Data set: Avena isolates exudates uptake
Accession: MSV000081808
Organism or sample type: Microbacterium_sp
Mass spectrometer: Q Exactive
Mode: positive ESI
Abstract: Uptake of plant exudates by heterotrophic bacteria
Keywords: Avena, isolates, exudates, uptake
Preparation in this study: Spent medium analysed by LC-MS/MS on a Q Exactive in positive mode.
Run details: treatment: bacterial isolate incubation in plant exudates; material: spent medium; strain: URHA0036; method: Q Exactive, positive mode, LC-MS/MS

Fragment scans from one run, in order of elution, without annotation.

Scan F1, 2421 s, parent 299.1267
peak Mass Height
1 52.952 3
2 57.071 4
3 72.004 3
4 110.034 3
5 128.948 3
6 130.939 48
7 158.919 3
8 187.002 100
9 243.064 16
10 288.043 4

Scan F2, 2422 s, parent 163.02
peak Mass Height
1 74.097 3
2 77.012 3
3 105.034 18
4 121.008 6
5 139.019 11
6 145.008 4
7 163.019 100

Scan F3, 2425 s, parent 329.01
peak Mass Height
1 81.071 4
2 98.985 100
3 174.993 37
4 175.118 4
5 176.990 14
6 209.902 4
7 212.878 5
8 252.998 9
9 305.375 4

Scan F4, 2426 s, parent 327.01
peak Mass Height
1 98.985 100
2 105.998 5
3 119.160 4
4 174.993 81
5 192.974 5
6 241.785 5
7 251.001 33

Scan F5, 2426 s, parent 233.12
peak Mass Height
1 69.035 5
2 121.029 4
3 144.994 11
4 149.060 69
5 150.064 2
6 205.123 100
7 206.126 7
8 233.118 58

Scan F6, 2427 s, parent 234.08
peak Mass Height
1 69.035 6
2 112.074 6
3 121.029 5
4 144.994 23
5 149.060 73
6 150.064 13
7 205.123 100
8 206.127 29
9 234.078 29

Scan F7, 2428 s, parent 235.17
peak Mass Height
1 128.954 6
2 144.994 10
3 149.061 3
4 150.064 7
5 179.108 6
6 206.127 14
7 207.130 2
8 217.196 2
9 235.170 100

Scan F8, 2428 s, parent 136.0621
peak Mass Height
1 78.084 1
2 81.071 1
3 91.055 1
4 93.071 1
5 95.087 1
6 107.086 1
7 109.066 1
8 136.062 100

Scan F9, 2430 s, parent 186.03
peak Mass Height
1 83.087 3
2 88.023 45
3 139.019 2
4 142.070 2
5 144.066 3
6 163.019 100
7 164.023 2
8 181.030 96
9 182.033 2

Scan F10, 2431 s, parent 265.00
peak Mass Height
1 51.051 3
2 81.106 4
3 93.876 3
4 94.086 3
5 105.907 3
6 223.978 42
7 241.988 100
8 247.134 9
9 256.005 28

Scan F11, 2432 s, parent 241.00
peak Mass Height
1 57.987 13
2 60.037 16
3 60.045 24
4 178.058 16
5 213.994 100
6 223.978 33
7 232.005 89

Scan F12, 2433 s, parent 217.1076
peak Mass Height
1 89.061 10
2 101.061 3
3 107.087 3
4 111.045 27
5 129.055 9
6 144.994 5
7 155.071 57
8 173.082 59
9 199.097 6
10 217.108 100

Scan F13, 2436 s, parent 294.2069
peak Mass Height
1 57.071 3
2 85.029 29
3 100.040 3
4 128.954 11
5 175.114 2
6 203.108 2
7 221.118 100
8 238.146 3
9 277.181 37
10 294.208 26

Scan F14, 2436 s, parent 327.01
peak Mass Height
1 98.985 100
2 174.993 63
3 251.001 14

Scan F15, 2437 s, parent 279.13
peak Mass Height
1 57.071 9
2 147.092 100
3 148.096 3
4 149.024 72
5 167.035 7

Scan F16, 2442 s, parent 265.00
peak Mass Height
1 223.978 44
2 241.988 100
3 256.004 33

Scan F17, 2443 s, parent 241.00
peak Mass Height
1 57.071 6
2 60.045 14
3 141.128 5
4 184.097 13
5 213.994 100
6 223.978 36
7 232.004 65

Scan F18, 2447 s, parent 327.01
peak Mass Height
1 98.985 100
2 174.993 64
3 237.864 2
4 251.001 21
5 307.370 2

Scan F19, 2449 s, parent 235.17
peak Mass Height
1 62.091 2
2 82.085 1
3 113.060 2
4 128.954 69
5 147.871 2
6 179.108 6
7 191.787 2
8 235.170 100

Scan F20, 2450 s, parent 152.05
peak Mass Height
1 58.066 15
2 59.074 17
3 85.112 1
4 134.061 1
5 152.048 100

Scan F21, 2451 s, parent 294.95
peak Mass Height
1 54.958 5
2 56.959 5
3 85.029 7
4 128.955 15
5 184.020 30
6 221.118 25
7 294.953 100

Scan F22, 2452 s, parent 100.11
peak Mass Height
1 54.994 2
2 55.055 24
3 58.030 3
4 59.062 100
5 60.046 5
6 71.953 2
7 83.087 52
8 83.911 2
9 100.113 15

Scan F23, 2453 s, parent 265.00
peak Mass Height
1 223.978 39
2 241.989 100
3 256.004 34

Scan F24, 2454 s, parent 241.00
peak Mass Height
1 53.011 4
2 60.045 29
3 157.062 5
4 166.854 6
5 213.993 100
6 223.978 33
7 232.004 68

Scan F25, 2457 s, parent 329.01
peak Mass Height
1 98.985 100
2 174.993 30
3 176.990 18
4 251.001 8
5 252.998 11
6 329.008 2

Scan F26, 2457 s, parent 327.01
peak Mass Height
1 98.985 100
2 174.993 59
3 200.924 3
4 234.867 3
5 250.884 3
6 251.001 28

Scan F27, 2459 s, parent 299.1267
peak Mass Height
1 130.939 45
2 153.014 6
3 187.002 100
4 242.038 4
5 243.064 14

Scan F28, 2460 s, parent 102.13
peak Mass Height
1 58.066 2
2 59.062 42
3 60.045 2
4 60.065 2
5 64.051 1
6 74.061 11
7 74.097 14
8 102.129 100

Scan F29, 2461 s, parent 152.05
peak Mass Height
1 58.066 14
2 59.074 16
3 89.060 1
4 97.000 1
5 148.026 1
6 152.048 100

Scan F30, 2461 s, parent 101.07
peak Mass Height
1 55.055 6
2 59.062 100
3 60.045 5
4 74.061 5
5 74.097 5
6 83.087 12
7 101.072 5

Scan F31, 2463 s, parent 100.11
peak Mass Height
1 55.055 17
2 59.062 100
3 60.045 6
4 69.035 2
5 83.086 38
6 100.113 14

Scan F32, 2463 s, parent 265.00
peak Mass Height
1 223.978 40
2 241.988 100
3 256.004 31

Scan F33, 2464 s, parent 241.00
peak Mass Height
1 60.046 8
2 164.156 6
3 213.993 100
4 223.978 59
5 232.004 81

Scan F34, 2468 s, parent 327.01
peak Mass Height
1 54.000 2
2 62.970 2
3 86.071 2
4 98.079 2
5 98.985 100
6 99.908 2
7 102.094 3
8 174.993 47
9 251.001 14

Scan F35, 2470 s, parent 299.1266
peak Mass Height
1 50.995 3
2 54.057 3
3 57.071 3
4 130.939 42
5 131.923 4
6 153.014 6
7 157.034 5
8 182.025 4
9 187.002 100
10 243.063 13

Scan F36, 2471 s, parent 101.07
peak Mass Height
1 55.055 5
2 59.062 100
3 60.045 5
4 74.098 4
5 83.087 7
6 101.072 4

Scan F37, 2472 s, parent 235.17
peak Mass Height
1 88.022 3
2 98.025 2
3 128.954 48
4 141.069 2
5 179.107 4
6 187.825 2
7 235.170 100

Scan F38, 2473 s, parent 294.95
peak Mass Height
1 51.962 5
2 58.982 6
3 85.030 10
4 128.954 15
5 184.020 15
6 240.082 12
7 247.974 7
8 294.953 100

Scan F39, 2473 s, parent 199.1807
peak Mass Height
1 69.071 12
2 74.097 100
3 100.077 29
4 111.118 18
5 117.103 3
6 175.986 2
7 199.181 75

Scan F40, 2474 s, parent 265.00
peak Mass Height
1 223.978 45
2 241.988 100
3 256.004 32

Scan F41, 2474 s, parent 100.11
peak Mass Height
1 55.055 10
2 59.061 100
3 60.045 5
4 83.086 25
5 100.113 8

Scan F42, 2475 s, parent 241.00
peak Mass Height
1 55.005 5
2 60.046 6
3 133.084 5
4 205.183 6
5 213.993 100
6 223.978 51
7 232.004 68

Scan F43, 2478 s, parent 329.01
peak Mass Height
1 63.056 2
2 88.076 2
3 98.985 100
4 174.993 29
5 176.990 15
6 251.001 5
7 252.998 11
8 300.793 2

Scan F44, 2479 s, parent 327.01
peak Mass Height
1 88.077 3
2 98.985 100
3 174.993 66
4 251.001 18

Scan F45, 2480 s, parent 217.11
peak Mass Height
1 111.045 23
2 129.055 4
3 155.071 50
4 173.081 52
5 217.107 100

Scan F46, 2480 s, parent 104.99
peak Mass Height
1 53.040 25
2 53.079 10
3 58.066 25
4 60.082 100

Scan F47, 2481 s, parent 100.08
peak Mass Height
1 55.055 11
2 59.061 100
3 60.045 6
4 83.086 29
5 100.076 92

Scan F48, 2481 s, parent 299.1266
peak Mass Height
1 70.006 4
2 97.119 4
3 105.865 4
4 130.939 29
5 141.930 4
6 152.900 3
7 153.014 6
8 187.002 100
9 212.876 4
10 243.064 15

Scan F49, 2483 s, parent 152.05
peak Mass Height
1 58.066 11
2 59.074 16
3 89.060 2
4 108.899 2
5 152.048 100

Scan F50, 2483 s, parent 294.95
peak Mass Height
1 53.956 4
2 128.954 12
3 184.019 11
4 221.117 5
5 223.816 5
6 240.083 6
7 294.953 100

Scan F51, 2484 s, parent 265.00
peak Mass Height
1 223.978 44
2 241.988 100
3 256.004 30

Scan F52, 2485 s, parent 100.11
peak Mass Height
1 55.055 6
2 59.061 100
3 60.045 5
4 83.087 18
5 100.113 4

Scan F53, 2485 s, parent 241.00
peak Mass Height
1 213.993 100
2 223.978 74
3 232.004 87

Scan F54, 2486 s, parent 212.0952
peak Mass Height
1 52.660 2
2 64.467 2
3 75.568 2
4 80.795 2
5 88.077 13
6 93.024 2
7 100.553 2
8 128.262 2
9 186.417 2
10 212.096 100

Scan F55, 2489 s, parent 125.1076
peak Mass Height
1 90.922 2
2 111.021 30
3 125.108 100

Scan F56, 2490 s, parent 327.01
peak Mass Height
1 51.045 2
2 52.929 2
3 88.077 3
4 98.985 100
5 174.993 44
6 251.001 12

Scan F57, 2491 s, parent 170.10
peak Mass Height
1 72.045 26
2 83.086 4
3 89.072 75
4 114.962 2
5 137.070 2
6 170.097 100

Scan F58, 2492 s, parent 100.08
peak Mass Height
1 55.055 8
2 59.062 100
3 60.046 5
4 83.087 18
5 100.077 72

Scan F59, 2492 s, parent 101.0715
peak Mass Height
1 55.055 2
2 59.062 100
3 60.046 5
4 74.098 2
5 83.086 4
6 101.072 6

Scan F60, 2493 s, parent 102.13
peak Mass Height
1 58.066 4
2 59.062 89
3 60.045 2
4 60.059 2
5 60.065 7
6 74.061 6
7 74.098 15
8 102.129 100
